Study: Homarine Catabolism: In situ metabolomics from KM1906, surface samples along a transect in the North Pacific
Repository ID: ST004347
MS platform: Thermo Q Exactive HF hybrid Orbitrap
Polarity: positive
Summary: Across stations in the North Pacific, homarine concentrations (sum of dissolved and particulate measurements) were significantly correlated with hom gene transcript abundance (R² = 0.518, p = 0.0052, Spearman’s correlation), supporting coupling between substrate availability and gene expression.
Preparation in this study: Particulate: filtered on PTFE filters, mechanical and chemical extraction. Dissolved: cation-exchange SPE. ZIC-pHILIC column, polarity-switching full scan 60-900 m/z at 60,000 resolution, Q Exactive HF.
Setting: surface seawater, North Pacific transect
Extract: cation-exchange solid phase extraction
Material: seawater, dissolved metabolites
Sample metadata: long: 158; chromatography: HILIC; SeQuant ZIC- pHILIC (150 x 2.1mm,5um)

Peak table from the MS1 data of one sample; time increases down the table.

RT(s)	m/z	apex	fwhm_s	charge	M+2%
124	238.086	9.9e4	26	-	-
124	520.355	9.7e4	9	-	-
124	142.086	8.9e4	19	-	-
124	274.086	7.1e4	11	-	-
124	296.141	5.2e4	12	-	-
124	208.133	5.0e4	27	-	-
124	185.128	4.6e4	8	-	-
124	208.087	4.3e4	14	-	-
124	155.070	3.3e4	6	-	-
124	159.030	2.5e4	7	-	-
124	177.102	2.4e4	9	-	-
125	267.084	8.8e4	8	-	-
125	435.089	8.1e4	5	-	-
125	157.083	5.9e4	5	-	-
125	275.233	5.8e4	6	-	-
125	452.115	5.5e4	4	-	-
125	106.065	4.7e4	8	-	-
125	208.016	3.7e4	7	-	-
125	312.229	3.3e4	5	-	-
125	242.081	3.1e4	16	-	-
126	82.053	4.0e4	15	-	-
126	445.000	3.1e4	5	-	-
126	73.085	3.0e4	12	-	-
126	234.185	2.6e4	8	-	-
126	84.081	2.5e4	11	-	-
127	211.144	8.4e4	9	-	-
127	490.057	5.2e4	6	-	-
127	513.134	5.1e4	7	-	-
127	181.133	4.2e4	11	-	-
127	276.217	3.8e4	11	-	-
127	127.112	3.3e4	8	-	-
128	182.139	1.1e5	6	-	-
128	158.071	1.0e5	8	-	-
128	244.985	1.0e5	11	-	-
128	364.072	6.7e4	5	-	-
128	177.112	5.8e4	7	-	-
128	86.097	4.6e4	14	-	-
128	342.107	4.6e4	20	-	-
128	240.123	4.3e4	5	-	-
128	466.982	4.3e4	7	-	-
